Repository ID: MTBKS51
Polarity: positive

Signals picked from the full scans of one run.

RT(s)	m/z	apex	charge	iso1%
943	472.467	4.3e1	-	-
943	353.283	3.9e1	-	-
943	663.447	3.9e1	-	-
943	642.549	1.1e2	-	-
943	493.440	1.1e2	-	-
943	659.492	5.5e1	-	-
943	630.461	4.5e1	-	-
943	702.666	4.5e1	-	-
943	675.624	4.5e1	-	-
943	575.397	3.9e1	-	-
943	395.332	3.5e1	-	-
943	444.440	3.4e1	-	-
944	628.542	1.2e2	-	-
944	438.375	1.2e2	-	-
944	559.485	8.9e1	-	-
944	425.359	7.9e1	-	-
944	684.615	6.6e1	-	-
944	663.630	6.1e1	-	-
944	597.603	5.3e1	-	-
944	555.453	4.5e1	-	-
944	716.676	4.5e1	-	-
944	672.491	4.0e1	-	-
944	427.387	3.9e1	-	-
944	172.984	3.6e1	-	-
944	610.597	1.3e2	-	-
944	596.592	1.2e2	-	-
944	485.479	6.6e1	-	-
944	394.342	5.7e1	-	-
944	688.647	5.5e1	-	-
944	677.648	4.7e1	-	-
944	471.349	4.7e1	-	-
944	688.499	4.2e1	-	-
945	632.589	1.4e2	-	-
945	582.572	1.4e2	-	-
945	584.484	1.3e2	-	-
945	529.409	1.2e2	-	-
945	670.592	8.1e1	-	-
945	435.357	7.7e1	-	-
945	513.397	7.2e1	-	-
945	282.276	5.7e1	-	-
945	415.292	5.5e1	-	-
945	660.476	5.4e1	-	-
945	472.377	4.8e1	-	-
945	612.518	1.2e2	-	-
945	516.439	1.2e2	-	-
945	644.587	1.1e2	-	-
945	396.331	1.0e2	-	-
945	491.421	1.0e2	-	-
945	623.600	8.8e1	-	-
945	366.310	8.2e1	-	-
945	443.325	7.2e1	-	-
945	409.342	6.1e1	-	-
945	703.514	6.1e1	-	-
945	686.636	5.3e1	-	-
945	641.521	5.2e1	-	-
945	442.430	4.9e1	-	-
945	420.347	4.8e1	-	-
945	714.670	4.1e1	-	-
946	478.430	1.3e2	-	-
946	397.205	1.1e2	-	-
946	141.984	8.5e1	-	-
946	499.496	7.2e1	-	-
946	682.579	6.7e1	-	-
946	678.643	6.7e1	-	-
946	455.349	5.7e1	-	-
946	371.270	4.6e1	-	-
946	365.277	4.1e1	-	-
946	367.313	4.0e1	-	-
946	458.461	3.7e1	-	-
946	381.320	3.4e1	-	-
946	452.399	1.4e2	-	-
946	598.517	1.3e2	-	-
946	571.470	1.1e2	-	-
946	595.573	1.1e2	-	-
946	607.570	1.0e2	-	-
946	527.418	7.9e1	-	-
946	625.621	6.0e1	-	-
946	399.313	5.8e1	-	-
947	542.438	1.4e2	-	-
947	527.517	1.1e2	-	-
947	585.488	9.3e1	-	-
947	499.392	7.6e1	-	-
947	666.652	6.6e1	-	-
947	638.537	5.7e1	-	-
947	458.352	4.5e1	-	-
947	354.192	4.2e1	-	-
947	567.546	1.3e2	-	-
947	505.432	1.1e2	-	-
947	619.572	9.6e1	-	-
947	439.385	7.9e1	-	-
947	704.672	6.5e1	-	-
947	474.386	6.3e1	-	-
947	631.584	6.2e1	-	-
947	426.384	5.8e1	-	-
947	354.283	4.9e1	-	-
947	678.235	4.8e1	-	-
947	632.411	3.9e1	-	-
947	494.797	3.5e1	-	-
948	530.454	1.3e2	-	-
948	476.405	1.1e2	-	-
948	243.885	1.0e2	-	-
948	436.377	8.2e1	-	-
948	659.508	6.8e1	-	-
948	542.542	6.6e1	-	-
948	671.575	6.4e1	-	-
948	444.341	5.0e1	-	-
948	744.559	5.0e1	-	-
948	245.878	4.7e1	-	-
948	409.917	4.3e1	-	-
948	718.684	4.1e1	-	-
948	410.917	9.1e1	-	-
948	503.416	8.9e1	-	-
948	457.336	4.7e1	-	-
948	407.324	4.6e1	-	-
948	717.538	4.3e1	-	-
948	398.206	3.9e1	-	-
949	589.526	1.4e2	-	-
949	624.612	1.3e2	-	-
949	481.435	1.1e2	-	-
949	411.354	8.8e1	-	-
949	475.386	8.3e1	-	-
949	616.435	6.6e1	-	-
949	790.569	6.2e1	-	-
949	641.560	6.0e1	-	-
949	273.163	6.0e1	-	-
949	471.356	5.6e1	-	-
949	341.276	4.6e1	-	-
949	453.779	3.9e1	-	-
949	707.683	3.3e1	-	-
949	633.583	8.7e1	-	-
949	488.398	8.3e1	-	-
949	693.617	8.0e1	-	-
949	712.611	6.5e1	-	-
949	643.566	6.3e1	-	-
949	351.257	4.3e1	-	-
949	431.326	3.9e1	-	-
949	705.668	3.5e1	-	-
950	487.367	1.1e2	-	-
950	453.397	1.0e2	-	-
950	635.602	8.9e1	-	-
950	443.321	7.4e1	-	-
950	639.640	5.4e1	-	-
950	217.104	4.7e1	-	-
950	707.465	4.5e1	-	-
950	697.594	4.4e1	-	-
950	249.181	3.8e1	-	-
950	406.326	3.7e1	-	-
950	658.489	1.2e2	-	-
950	141.984	8.7e1	-	-
950	380.320	7.8e1	-	-
950	540.426	7.0e1	-	-
950	511.380	4.9e1	-	-
950	393.310	4.7e1	-	-
950	407.334	4.3e1	-	-
950	100.013	4.1e1	-	-
950	354.185	3.8e1	-	-
951	542.429	1.4e2	-	-
951	406.925	1.3e2	-	-
951	490.419	1.2e2	-	-
951	541.534	1.1e2	-	-
951	243.881	8.7e1	-	-
951	658.607	8.1e1	-	-
951	698.592	7.2e1	-	-
951	716.534	5.9e1	-	-
951	541.427	5.6e1	-	-
951	428.404	4.6e1	-	-
951	706.683	4.3e1	-	-
951	444.432	3.6e1	-	-
951	504.437	1.4e2	-	-
951	596.594	1.3e2	-	-
951	470.455	1.1e2	-	-
951	515.412	8.4e1	-	-
951	411.348	7.7e1	-	-
951	688.644	6.6e1	-	-
951	434.359	5.6e1	-	-
951	365.285	5.5e1	-	-
952	497.467	1.3e2	-	-
952	617.552	1.1e2	-	-
952	543.442	9.5e1	-	-
952	517.437	8.8e1	-	-
952	726.620	6.6e1	-	-
952	486.382	5.9e1	-	-
952	630.446	4.9e1	-	-
952	691.665	4.1e1	-	-
952	375.270	3.6e1	-	-
952	591.544	1.4e2	-	-
952	598.506	1.4e2	-	-
952	626.566	1.2e2	-	-
952	702.519	1.2e2	-	-
952	581.566	1.2e2	-	-
952	674.621	9.5e1	-	-
952	527.413	9.1e1	-	-
952	647.600	8.0e1	-	-
952	688.633	6.3e1	-	-
952	474.394	6.3e1	-	-
952	397.330	5.6e1	-	-
952	313.230	5.1e1	-	-
952	419.312	4.9e1	-	-
952	427.385	4.9e1	-	-
952	703.658	3.5e1	-	-
